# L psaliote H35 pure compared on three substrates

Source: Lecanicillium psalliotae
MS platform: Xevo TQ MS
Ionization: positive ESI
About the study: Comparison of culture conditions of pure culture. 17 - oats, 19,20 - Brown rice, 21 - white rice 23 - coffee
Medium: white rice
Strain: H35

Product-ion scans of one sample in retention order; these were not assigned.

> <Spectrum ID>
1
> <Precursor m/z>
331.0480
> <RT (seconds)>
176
Peak m/z|Rel. Int.
136.059|46
149.063|17
181.056|52
204.092|23
207.063|14
215.049|78
216.086|100
226.990|29
229.016|19
230.105|29
245.025|14
255.896|31
258.100|50
267.043|16
268.976|16
285.013|21
285.102|15
286.146|16
289.008|48
289.061|24
289.103|23
293.070|18
293.095|38
299.057|27
307.074|16
313.086|81
315.067|15
317.056|15
//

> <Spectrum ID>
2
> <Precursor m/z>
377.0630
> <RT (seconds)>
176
Peak m/z|Rel. Int.
177.060|23
209.082|32
249.047|21
253.064|96
254.809|21
269.060|21
271.976|19
278.055|20
285.018|19
288.033|20
293.053|55
297.055|100
297.076|23
298.057|35
299.002|19
301.050|25
301.105|33
303.019|26
318.093|29
319.053|43
325.095|23
331.024|27
332.131|19
337.091|27
339.069|23
341.003|31
358.193|21
362.079|32
//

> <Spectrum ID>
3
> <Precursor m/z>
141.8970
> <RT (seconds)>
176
Peak m/z|Rel. Int.
60.988|26
101.009|5
102.013|100
120.021|6
//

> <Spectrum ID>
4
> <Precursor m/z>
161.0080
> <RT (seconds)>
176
Peak m/z|Rel. Int.
81.955|21
115.057|17
116.037|74
119.092|16
120.042|17
122.034|49
123.046|16
134.062|11
135.024|12
135.080|11
143.039|42
143.049|12
143.110|25
144.044|100
144.075|12
144.086|17
145.046|26
147.088|10
147.097|17
//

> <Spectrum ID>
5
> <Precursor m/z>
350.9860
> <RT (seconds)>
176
Peak m/z|Rel. Int.
136.064|11
162.078|5
197.040|7
215.048|20
239.091|5
255.209|5
267.089|16
272.943|5
275.085|9
285.104|9
293.032|4
293.094|37
293.106|15
295.089|9
305.206|4
307.036|5
307.111|5
309.067|7
310.076|5
311.099|6
312.174|6
313.097|100
313.158|4
314.089|7
319.067|7
334.126|4
337.081|13
337.097|12
//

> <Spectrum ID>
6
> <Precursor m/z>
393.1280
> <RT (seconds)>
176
Peak m/z|Rel. Int.
204.090|5
216.088|58
217.092|8
230.104|6
240.088|16
272.116|4
300.110|100
301.112|13
333.130|5
343.115|3
359.116|4
361.126|10
375.145|5
//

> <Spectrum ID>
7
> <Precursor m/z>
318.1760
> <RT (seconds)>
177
Peak m/z|Rel. Int.
84.079|7
102.091|100
103.093|53
115.039|5
123.118|22
124.120|33
128.112|5
129.114|6
133.051|4
136.062|61
137.064|14
161.918|5
185.173|9
222.000|5
255.050|5
262.994|7
263.046|9
277.064|5
278.006|4
278.022|7
279.043|7
279.088|22
280.093|5
281.099|5
281.123|6
302.142|6
302.162|24
303.143|6
//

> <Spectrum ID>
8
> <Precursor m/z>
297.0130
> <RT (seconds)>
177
Peak m/z|Rel. Int.
142.044|9
157.076|6
185.051|4
209.041|4
210.012|4
210.066|7
211.050|13
211.103|11
229.110|6
237.038|4
239.035|3
239.097|68
240.091|9
240.107|4
253.029|21
255.039|7
256.025|4
256.066|14
256.262|8
257.107|100
257.277|3
258.086|6
258.109|10
275.125|5
279.056|6
280.124|18
281.092|4
//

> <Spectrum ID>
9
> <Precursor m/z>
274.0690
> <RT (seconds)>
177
Peak m/z|Rel. Int.
102.084|8
113.071|5
130.064|12
134.064|7
146.058|13
146.067|5
157.077|10
158.057|5
189.992|6
191.956|6
192.003|5
193.006|10
211.096|5
217.073|8
224.020|7
225.861|7
228.114|15
232.976|10
233.987|9
234.031|5
234.889|8
235.023|11
235.049|6
237.035|8
255.063|5
255.108|5
256.107|100
257.107|7
//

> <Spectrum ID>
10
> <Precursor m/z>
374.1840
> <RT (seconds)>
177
Peak m/z|Rel. Int.
116.108|75
117.111|31
121.028|15
123.120|23
235.015|20
299.048|53
300.122|18
304.113|17
317.054|16
317.068|38
317.093|22
329.059|74
331.087|32
332.123|16
333.088|21
333.164|16
335.067|100
335.105|94
343.078|34
356.118|19
357.076|17
358.131|23
359.066|34
359.121|46
359.147|19
359.189|18
361.084|32
374.180|17
//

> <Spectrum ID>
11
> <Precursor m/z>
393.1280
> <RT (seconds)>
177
Peak m/z|Rel. Int.
136.065|7
167.071|13
204.095|7
216.088|50
240.092|14
257.052|6
300.112|100
301.112|17
302.109|11
302.166|13
305.103|7
333.087|7
333.101|11
333.131|12
334.091|9
345.055|7
346.057|57
349.153|9
353.071|10
359.115|37
359.134|18
361.130|10
374.104|8
375.140|17
376.143|9
377.124|8
378.126|12
378.147|7
//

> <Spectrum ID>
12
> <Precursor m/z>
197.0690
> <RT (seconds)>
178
Peak m/z|Rel. Int.
60.986|6
70.064|5
72.937|22
72.985|33
78.996|12
106.993|31
113.964|17
116.977|100
124.111|24
128.070|4
131.980|5
137.060|14
138.965|6
139.033|6
139.066|6
141.045|6
141.142|11
155.011|8
155.030|13
157.048|7
158.004|42
158.959|8
159.022|11
159.058|11
160.034|6
169.129|18
173.037|5
180.106|4
//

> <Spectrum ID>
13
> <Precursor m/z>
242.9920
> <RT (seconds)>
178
Peak m/z|Rel. Int.
102.098|16
134.979|25
155.084|19
157.040|58
163.044|16
176.019|24
177.090|28
179.021|29
183.055|27
186.911|17
193.985|17
196.096|23
203.035|14
204.009|37
204.981|35
206.059|21
207.067|24
208.015|17
213.066|16
217.132|14
224.079|14
225.043|24
225.053|14
225.074|47
226.098|100
226.771|14
227.116|29
228.075|32
//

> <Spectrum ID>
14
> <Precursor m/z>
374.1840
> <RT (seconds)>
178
Peak m/z|Rel. Int.
121.028|51
158.058|39
169.005|55
267.005|34
269.033|55
287.054|44
315.081|30
317.062|40
319.085|36
329.034|44
329.061|43
330.065|32
331.122|47
333.047|54
333.076|33
333.987|31
335.039|42
335.058|36
335.098|56
336.107|100
356.954|33
358.066|66
358.104|43
359.063|54
359.083|43
359.119|41
359.183|83
374.187|71
//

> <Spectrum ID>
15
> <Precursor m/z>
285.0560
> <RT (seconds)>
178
Peak m/z|Rel. Int.
123.113|34
146.065|27
159.029|29
180.008|55
181.103|27
185.858|42
205.041|34
206.907|35
209.073|29
220.002|44
220.064|50
224.122|50
225.063|34
226.072|64
240.092|46
242.090|100
243.081|91
243.102|48
247.022|98
247.097|43
248.016|32
249.035|52
267.038|29
267.057|31
267.095|72
268.124|65
268.988|99
282.151|27
//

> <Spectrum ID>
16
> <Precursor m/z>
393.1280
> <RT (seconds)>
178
Peak m/z|Rel. Int.
136.063|95
213.022|62
215.053|27
216.088|100
240.085|30
240.123|26
256.109|33
300.107|63
302.152|46
302.167|50
305.055|27
306.941|41
315.032|38
316.111|50
332.030|26
333.135|51
335.078|30
347.119|68
350.143|28
352.143|50
354.055|39
359.067|70
361.139|33
364.082|26
375.138|45
376.085|75
376.190|42
378.164|26
//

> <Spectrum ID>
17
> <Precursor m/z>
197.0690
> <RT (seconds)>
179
Peak m/z|Rel. Int.
63.002|4
72.935|5
78.047|4
96.960|9
106.993|41
113.964|27
116.895|5
116.977|100
130.074|5
131.086|11
138.061|4
139.070|4
140.954|15
143.079|6
145.046|5
154.999|5
157.013|6
157.049|9
158.004|42
158.060|6
158.103|7
165.070|12
171.082|7
171.118|4
172.073|7
177.994|6
181.978|7
197.069|21
//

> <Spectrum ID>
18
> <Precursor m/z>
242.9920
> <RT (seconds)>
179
Peak m/z|Rel. Int.
81.037|17
109.051|33
155.026|22
157.074|23
178.040|14
181.046|13
183.013|26
184.090|18
188.031|23
199.129|13
200.035|18
201.104|17
201.226|16
202.036|28
202.099|26
204.018|26
205.043|21
205.925|19
206.037|38
211.060|20
224.089|30
225.062|32
226.089|14
226.103|100
227.050|25
227.112|27
228.079|19
228.114|45
//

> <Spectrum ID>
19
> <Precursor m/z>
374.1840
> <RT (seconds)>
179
Peak m/z|Rel. Int.
57.035|50
136.060|66
137.068|35
195.026|43
200.062|53
255.170|35
256.053|30
261.928|40
289.076|34
299.070|26
300.968|30
328.078|40
329.043|32
331.111|37
333.049|55
333.080|69
333.123|62
334.055|30
336.174|31
338.168|30
343.978|31
347.053|52
356.151|27
357.095|35
359.185|72
360.109|38
360.199|100
374.178|79
//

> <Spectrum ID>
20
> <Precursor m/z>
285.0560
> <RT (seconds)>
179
Peak m/z|Rel. Int.
72.082|28
102.054|24
151.040|26
151.145|37
168.178|100
186.919|50
187.975|39
218.016|35
225.021|32
225.068|44
226.063|24
226.102|80
239.099|24
240.117|24
242.091|88
242.110|34
243.036|23
243.075|47
244.082|52
244.114|54
245.043|30
245.074|29
247.055|25
247.106|26
248.023|49
268.047|24
268.114|85
268.981|77
//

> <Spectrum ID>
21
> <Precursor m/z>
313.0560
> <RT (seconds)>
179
Peak m/z|Rel. Int.
81.069|9
95.091|5
102.058|7
102.092|100
123.116|30
128.099|7
128.111|8
166.124|7
166.155|15
175.052|14
184.172|19
195.027|5
209.001|5
217.138|5
225.036|12
231.056|5
233.980|9
249.164|5
252.076|7
253.102|10
257.008|5
272.078|5
272.108|7
276.018|8
296.031|31
297.036|6
297.121|7
302.207|11
//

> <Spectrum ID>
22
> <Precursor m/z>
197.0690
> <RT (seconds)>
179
Peak m/z|Rel. Int.
63.002|4
72.934|13
72.941|3
72.986|10
96.964|8
106.992|38
113.020|3
113.965|10
115.970|10
116.051|4
116.977|100
136.038|4
138.055|4
143.094|7
155.030|10
156.974|3
157.003|7
158.002|56
158.036|4
158.047|3
158.966|7
159.028|4
172.070|8
173.100|4
178.057|6
181.049|4
181.979|11
182.056|6
//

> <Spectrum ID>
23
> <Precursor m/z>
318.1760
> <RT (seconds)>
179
Peak m/z|Rel. Int.
102.091|5
136.063|100
137.062|5
161.921|3
196.094|6
223.025|3
226.089|5
233.012|24
235.095|3
238.997|6
239.010|4
251.024|15
252.028|4
258.133|8
261.081|5
276.147|32
277.148|7
279.017|4
279.042|3
279.079|17
280.048|5
281.068|4
300.145|4
301.060|3
302.163|48
303.154|3
//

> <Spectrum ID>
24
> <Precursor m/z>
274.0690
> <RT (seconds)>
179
Peak m/z|Rel. Int.
115.038|4
124.121|11
129.064|7
130.066|20
130.074|4
140.142|6
141.140|10
147.074|5
157.077|18
158.062|5
188.907|5
192.991|5
206.917|5
211.058|6
225.853|6
228.118|12
233.077|15
234.001|8
235.092|5
236.030|6
236.054|4
237.036|4
255.044|4
255.114|5
256.108|100
257.107|14
258.070|4
258.120|6
//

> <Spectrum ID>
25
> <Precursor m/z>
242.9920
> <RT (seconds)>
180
Peak m/z|Rel. Int.
79.000|26
91.053|26
144.041|49
167.066|49
172.034|52
181.040|37
196.094|25
197.071|32
202.028|22
204.945|60
205.041|36
206.009|25
210.070|24
211.055|100
214.087|27
217.136|22
224.085|45
224.124|24
225.034|33
225.094|30
226.078|26
226.099|99
226.109|50
227.043|26
227.117|37
228.076|64
228.088|22
229.096|44
//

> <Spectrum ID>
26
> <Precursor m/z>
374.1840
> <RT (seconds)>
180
Peak m/z|Rel. Int.
136.062|32
240.966|8
242.093|9
252.040|9
266.983|9
300.054|8
312.134|8
314.007|14
314.034|14
315.128|9
319.036|10
329.046|64
329.073|100
330.040|10
330.077|18
332.043|12
333.056|13
334.831|12
335.112|9
335.155|8
337.034|9
337.132|8
341.068|18
346.183|18
347.053|20
356.112|12
359.150|14
360.203|24
//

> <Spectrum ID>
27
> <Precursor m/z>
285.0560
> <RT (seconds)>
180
Peak m/z|Rel. Int.
151.079|17
157.079|7
181.039|12
199.100|17
205.914|7
206.913|7
217.114|7
224.088|6
225.034|100
226.039|8
226.103|16
227.029|8
227.102|25
239.065|8
242.102|46
243.080|11
243.097|26
244.078|12
244.114|29
245.062|7
245.107|22
258.131|13
267.083|8
268.054|6
268.120|26
269.121|10
270.095|8
270.131|22
//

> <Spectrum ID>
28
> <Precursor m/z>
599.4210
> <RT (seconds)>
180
Peak m/z|Rel. Int.
102.092|76
128.112|11
159.065|12
166.153|9
184.166|18
202.103|24
202.119|8
203.125|16
216.120|81
228.005|9
298.201|100
298.326|11
299.201|23
300.209|8
302.194|9
324.218|10
327.193|8
368.035|18
372.063|14
385.269|97
386.279|29
407.092|8
411.281|11
416.228|30
419.475|11
473.275|9
511.999|12
523.103|8
//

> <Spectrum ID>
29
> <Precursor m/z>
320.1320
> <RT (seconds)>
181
Peak m/z|Rel. Int.
136.062|100
137.062|11
154.084|5
161.916|3
168.881|4
224.060|3
239.082|4
245.126|4
275.203|4
276.145|14
277.055|4
279.083|3
302.161|53
303.088|4
303.161|7
305.102|4
//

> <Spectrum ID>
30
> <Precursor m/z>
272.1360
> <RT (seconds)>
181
Peak m/z|Rel. Int.
123.116|17
169.044|79
185.039|11
187.053|25
188.900|8
188.913|7
203.055|14
206.919|8
211.057|9
213.034|64
213.067|6
214.031|13
226.102|14
227.084|18
228.034|7
229.061|7
231.016|8
231.042|100
232.050|17
233.035|24
233.077|8
234.038|10
245.098|8
254.098|8
256.066|8
256.104|13
257.099|11
257.167|8
//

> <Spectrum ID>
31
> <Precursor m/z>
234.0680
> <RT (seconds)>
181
Peak m/z|Rel. Int.
102.091|6
149.019|13
151.033|24
153.049|22
154.986|4
155.040|4
165.014|5
167.025|5
167.065|7
176.002|4
177.054|13
177.120|4
191.994|5
193.045|6
194.010|4
194.035|6
194.953|9
195.023|100
195.056|11
195.074|5
195.122|4
195.924|27
197.042|70
197.071|13
205.194|9
213.042|5
215.052|8
234.066|11
//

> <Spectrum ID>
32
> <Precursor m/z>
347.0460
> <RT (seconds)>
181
Peak m/z|Rel. Int.
136.062|7
143.102|6
203.045|5
209.080|7
222.116|5
239.124|7
240.125|7
245.064|10
248.093|15
251.015|8
265.102|31
266.105|100
267.105|24
275.051|5
276.090|5
283.110|6
284.117|92
285.008|7
285.114|15
285.129|7
307.131|6
308.984|7
309.072|8
309.092|23
328.106|23
328.154|5
329.083|14
331.086|6
//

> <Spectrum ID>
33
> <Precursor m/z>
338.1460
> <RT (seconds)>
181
Peak m/z|Rel. Int.
102.095|12
136.063|84
168.062|19
177.052|10
185.037|9
195.036|10
203.046|10
209.047|14
211.026|28
222.037|13
226.093|11
235.108|10
237.102|18
239.024|45
279.120|11
280.150|20
291.064|11
297.086|9
297.128|9
299.111|11
304.157|13
320.174|100
321.127|18
321.173|24
322.169|57
323.109|15
323.174|10
324.138|30
//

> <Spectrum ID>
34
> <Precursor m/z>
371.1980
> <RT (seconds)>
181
Peak m/z|Rel. Int.
113.976|15
127.996|23
168.010|14
170.003|100
188.010|23
196.992|56
215.000|58
216.010|20
223.005|23
225.019|29
248.048|34
250.064|13
251.071|20
266.061|82
268.076|62
269.087|17
277.052|13
284.066|12
291.088|24
294.060|11
295.062|21
308.110|12
309.096|13
312.066|30
353.081|10
353.182|10
356.053|14
357.059|11
//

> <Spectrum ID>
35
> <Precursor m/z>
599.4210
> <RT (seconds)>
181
Peak m/z|Rel. Int.
102.090|10
103.090|25
167.071|14
202.101|16
216.127|26
283.109|11
298.191|12
298.205|10
342.974|18
362.960|13
385.279|15
397.018|10
399.031|100
401.023|14
401.046|19
417.022|14
439.094|12
440.102|11
443.033|10
443.098|28
467.351|18
468.358|12
470.955|19
497.058|11
504.090|18
567.365|14
584.168|12
585.109|32
//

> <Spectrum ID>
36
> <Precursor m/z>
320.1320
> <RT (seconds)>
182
Peak m/z|Rel. Int.
136.062|100
137.065|6
223.031|5
263.084|12
265.098|4
273.099|3
281.098|60
283.115|9
302.161|45
303.164|8
304.164|5
//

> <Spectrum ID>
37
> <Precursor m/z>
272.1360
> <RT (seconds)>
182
Peak m/z|Rel. Int.
125.054|5
137.017|4
141.050|3
169.044|97
170.048|6
185.038|13
187.054|23
203.051|19
213.034|55
214.036|4
231.045|100
232.047|7
//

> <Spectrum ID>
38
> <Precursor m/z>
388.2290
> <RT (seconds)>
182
Peak m/z|Rel. Int.
115.007|29
185.055|20
199.029|100
202.173|24
229.044|26
231.054|20
265.113|33
270.931|22
283.096|30
283.119|32
284.118|42
290.160|24
303.025|21
307.113|36
308.115|35
309.109|84
325.163|20
327.114|37
327.132|21
351.102|56
351.136|23
353.094|21
353.148|21
354.104|22
369.145|35
371.108|91
373.128|30
373.152|22
//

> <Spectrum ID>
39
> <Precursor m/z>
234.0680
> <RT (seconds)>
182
Peak m/z|Rel. Int.
149.011|4
149.022|4
151.034|25
153.050|4
165.010|4
176.954|3
193.008|9
193.928|3
194.019|9
195.024|100
195.932|14
196.027|7
197.031|4
197.044|10
213.032|5
215.046|3
//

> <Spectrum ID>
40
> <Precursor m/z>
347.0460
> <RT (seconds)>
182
Peak m/z|Rel. Int.
136.063|5
152.071|4
189.021|3
199.029|4
203.048|7
240.124|4
248.092|5
265.100|25
266.105|100
267.105|19
282.108|4
283.100|3
283.115|12
284.115|91
285.107|11
285.122|16
301.121|6
302.128|3
309.091|44
310.098|7
328.106|19
329.089|7
329.110|4
330.187|4
331.087|3
//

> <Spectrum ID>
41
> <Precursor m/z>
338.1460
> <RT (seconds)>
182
Peak m/z|Rel. Int.
136.063|100
137.044|20
145.030|20
168.070|16
182.162|19
203.051|28
237.113|16
239.021|21
265.105|23
274.135|18
279.120|24
280.153|19
291.052|36
296.081|23
297.052|18
297.092|21
299.025|15
299.106|47
301.095|37
302.165|21
320.141|39
320.170|77
321.178|19
322.162|90
322.181|24
323.111|19
323.184|24
324.139|31
//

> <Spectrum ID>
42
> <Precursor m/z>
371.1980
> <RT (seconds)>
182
Peak m/z|Rel. Int.
127.992|15
142.007|17
168.003|15
170.002|100
196.991|54
215.000|43
216.010|17
223.005|18
225.020|53
239.052|19
248.051|35
266.047|34
266.063|28
267.068|19
268.073|35
283.036|19
295.064|39
308.145|16
309.098|23
309.132|25
309.162|18
312.070|39
313.080|17
330.970|31
338.157|28
354.121|16
355.101|17
356.151|23
//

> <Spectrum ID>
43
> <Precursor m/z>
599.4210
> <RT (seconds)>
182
Peak m/z|Rel. Int.
102.094|83
159.067|39
166.161|78
177.055|48
216.125|78
234.047|40
270.168|42
271.127|48
283.041|51
298.204|87
335.085|40
386.275|85
416.222|48
417.035|41
440.129|100
441.090|48
465.149|63
497.892|48
555.149|38
565.184|44
567.370|51
568.171|58
580.232|45
581.113|97
581.163|51
582.155|58
583.256|42
584.112|39
//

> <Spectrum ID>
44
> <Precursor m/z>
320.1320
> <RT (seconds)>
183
Peak m/z|Rel. Int.
124.042|3
136.062|100
137.068|6
195.015|4
210.994|3
239.058|4
259.146|4
265.097|3
279.080|4
281.096|16
283.041|27
302.161|33
303.159|16
304.159|5
305.094|10
//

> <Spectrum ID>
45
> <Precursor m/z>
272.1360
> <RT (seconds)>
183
Peak m/z|Rel. Int.
141.050|4
169.044|100
170.050|7
185.040|17
187.054|18
203.049|19
213.034|66
214.039|3
230.054|3
231.044|92
232.047|10
233.032|6
233.063|3
//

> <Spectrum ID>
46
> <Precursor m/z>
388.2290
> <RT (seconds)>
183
Peak m/z|Rel. Int.
189.097|25
198.151|100
260.922|25
285.004|28
289.101|32
293.133|36
307.120|27
307.142|25
309.167|27
329.136|44
330.100|52
331.095|29
340.983|34
341.290|33
341.364|33
344.202|38
347.150|42
348.143|66
348.280|31
351.100|25
369.135|26
369.154|60
371.142|33
372.135|41
373.127|67
373.152|45
373.260|28
388.227|97
//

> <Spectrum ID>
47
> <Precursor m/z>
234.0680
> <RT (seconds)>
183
Peak m/z|Rel. Int.
122.935|8
133.089|8
134.896|6
149.017|8
151.033|33
153.051|9
154.082|6
163.083|5
167.029|8
179.031|5
192.026|14
193.005|6
193.038|10
194.026|6
194.930|6
194.966|9
195.024|100
195.931|28
196.023|10
197.039|26
197.083|6
198.132|10
201.046|6
215.083|15
216.140|5
219.070|8
219.086|8
220.132|6
//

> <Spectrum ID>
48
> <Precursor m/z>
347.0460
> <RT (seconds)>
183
Peak m/z|Rel. Int.
136.061|37
158.060|70
159.061|29
175.050|28
217.046|53
228.928|33
230.986|39
232.981|41
235.020|29
241.122|33
260.056|68
261.065|48
261.086|28
263.072|53
285.009|32
288.042|43
288.211|34
289.102|36
304.058|29
305.026|100
305.092|42
307.116|89
309.061|62
309.251|36
331.065|60
331.141|47
331.190|34
332.120|41
//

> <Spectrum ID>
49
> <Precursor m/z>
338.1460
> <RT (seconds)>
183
Peak m/z|Rel. Int.
123.121|31
136.064|55
164.996|22
177.055|31
201.194|25
203.056|38
216.992|22
223.107|24
237.119|31
238.009|22
242.030|28
245.122|24
277.159|24
282.047|40
291.122|28
296.085|59
297.068|39
297.119|23
298.030|26
309.102|29
319.095|24
320.090|23
320.169|100
321.139|39
321.169|30
322.004|25
323.112|24
338.150|55
//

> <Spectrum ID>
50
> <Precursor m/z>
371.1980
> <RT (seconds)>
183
Peak m/z|Rel. Int.
102.091|100
123.117|32
162.056|16
169.039|16
175.105|14
198.132|16
198.150|59
219.065|17
257.107|22
280.104|14
283.040|21
291.117|16
294.039|25
307.042|16
307.081|26
307.108|19
308.109|16
310.101|19
315.087|14
329.056|29
331.126|14
333.020|63
333.045|30
333.088|17
334.059|21
354.110|14
355.066|15
355.082|15
//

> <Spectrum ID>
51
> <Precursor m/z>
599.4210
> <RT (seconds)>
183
Peak m/z|Rel. Int.
169.103|32
198.151|57
216.127|100
246.134|33
251.093|27
298.204|35
301.068|33
329.006|30
338.098|35
339.129|38
385.237|28
385.275|50
403.348|33
411.092|30
412.434|32
416.215|59
427.162|59
442.056|33
464.127|52
469.453|77
500.227|53
511.122|30
515.184|33
539.165|28
542.156|39
553.233|42
554.234|91
558.171|29
//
